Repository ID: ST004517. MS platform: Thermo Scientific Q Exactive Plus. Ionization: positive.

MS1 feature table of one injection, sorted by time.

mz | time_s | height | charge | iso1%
442.260 | 545 | 1.5e6 | 2 | 46
868.506 | 545 | 1.1e6 | 1 | 47
376.143 | 545 | 7.4e5 | - | -
900.538 | 545 | 7.1e5 | 1 | 47
219.102 | 545 | 6.4e5 | - | -
428.262 | 545 | 6.0e5 | - | -
435.750 | 545 | 5.6e5 | 2 | 53
580.338 | 547 | 5.9e5 | 2 | 62
540.349 | 547 | 5.5e5 | 2 | 58
604.367 | 550 | 4.6e6 | 2 | 66
418.213 | 550 | 4.2e6 | 1 | 26
403.247 | 550 | 3.9e6 | 3 | 56
597.857 | 550 | 2.9e6 | 2 | 60
589.343 | 550 | 1.9e6 | 2 | 57
591.347 | 550 | 1.7e6 | 2 | 61
410.258 | 550 | 1.4e6 | 3 | 56
582.833 | 550 | 5.8e5 | 2 | 64
404.583 | 550 | 5.8e5 | 3 | 68
398.907 | 550 | 5.3e5 | 3 | 74
468.307 | 551 | 1.4e6 | 1 | 27
472.786 | 553 | 3.5e6 | 2 | 51
464.273 | 553 | 1.4e6 | 2 | 42
602.351 | 553 | 5.2e5 | 2 | 52
466.276 | 554 | 1.5e6 | 2 | 47
550.250 | 554 | 1.1e6 | 1 | 29
457.762 | 554 | 6.1e5 | 2 | 46
402.285 | 554 | 5.6e5 | - | -
563.270 | 554 | 1.3e6 | 1 | 30
417.923 | 555 | 4.9e6 | 3 | 67
626.380 | 555 | 3.4e6 | 2 | 64
613.359 | 555 | 1.5e6 | 2 | 62
184.115 | 555 | 1.3e6 | 1 | 8
619.870 | 556 | 2.2e6 | 2 | 66
611.356 | 556 | 1.3e6 | 2 | 67
407.907 | 556 | 8.2e5 | 3 | 64
604.846 | 556 | 5.3e5 | 2 | 55
424.933 | 557 | 3.8e6 | 3 | 55
137.060 | 557 | 1.8e6 | 1 | 7
419.258 | 557 | 1.2e6 | 3 | 69
413.582 | 557 | 1.1e6 | 3 | 59
422.254 | 558 | 5.2e5 | - | -
494.799 | 560 | 3.9e6 | 2 | 40
486.285 | 560 | 1.5e6 | 2 | 55
656.906 | 561 | 4.7e6 | 2 | 64
648.393 | 561 | 2.7e6 | 2 | 64
488.289 | 561 | 1.5e6 | 2 | 52
635.372 | 561 | 1.4e6 | 2 | 61
479.775 | 561 | 8.0e5 | 2 | 48
458.969 | 561 | 6.3e5 | 3 | 98
451.276 | 561 | 5.2e5 | 3 | 59
650.396 | 562 | 4.6e6 | 2 | 64
428.258 | 562 | 1.9e6 | 3 | 61
433.933 | 562 | 1.8e6 | 3 | 64
88.076 | 562 | 1.8e6 | - | -
641.883 | 562 | 1.7e6 | 2 | 70
422.582 | 562 | 1.2e6 | 3 | 66
633.369 | 562 | 1.2e6 | 2 | 70
279.181 | 562 | 8.1e5 | 1 | 15
429.593 | 562 | 5.8e5 | 3 | 63
296.207 | 562 | 5.2e5 | 1 | 14
621.329 | 564 | 1.1e6 | 1 | 39
594.276 | 564 | 1.1e6 | 1 | 31
607.296 | 564 | 1.0e6 | 1 | 33
436.930 | 564 | 7.5e5 | - | -
678.919 | 566 | 3.1e6 | 2 | 64
473.644 | 566 | 6.7e5 | 3 | 80
670.406 | 566 | 1.8e6 | 2 | 67
508.299 | 566 | 1.7e6 | 2 | 51
672.409 | 567 | 4.5e6 | 2 | 65
516.812 | 567 | 3.7e6 | 2 | 46
448.609 | 567 | 2.8e6 | 3 | 57
442.933 | 567 | 2.8e6 | 3 | 58
437.258 | 567 | 1.8e6 | 3 | 61
663.896 | 567 | 1.6e6 | 2 | 63
655.382 | 567 | 9.5e5 | 2 | 54
510.302 | 568 | 2.0e6 | 2 | 45
657.385 | 568 | 1.4e6 | 2 | 68
444.269 | 568 | 1.0e6 | 3 | 70
501.788 | 568 | 7.7e5 | 2 | 48
451.605 | 569 | 1.2e6 | - | -
613.300 | 569 | 1.1e6 | 1 | 34
296.163 | 569 | 7.3e5 | 2 | 25
445.930 | 569 | 6.3e5 | 3 | 86
343.166 | 570 | 8.6e5 | 1 | 21
1181.628 | 570 | 5.5e5 | - | -
700.932 | 570 | 2.6e6 | 2 | 74
692.419 | 570 | 1.7e6 | 2 | 57
679.398 | 570 | 1.0e6 | 2 | 81
488.320 | 570 | 1.0e6 | 3 | 80
685.909 | 571 | 1.0e6 | 2 | 68
677.395 | 571 | 7.4e5 | 2 | 59
457.609 | 572 | 3.0e6 | 3 | 64
463.284 | 572 | 2.8e6 | 3 | 73
694.422 | 572 | 2.7e6 | 2 | 69
451.933 | 572 | 1.9e6 | 3 | 67
589.302 | 572 | 1.8e6 | 1 | 36
538.825 | 573 | 3.2e6 | 2 | 51
530.311 | 573 | 1.7e6 | 2 | 54
458.944 | 573 | 1.3e6 | 3 | 63
638.302 | 573 | 9.7e5 | 1 | 37
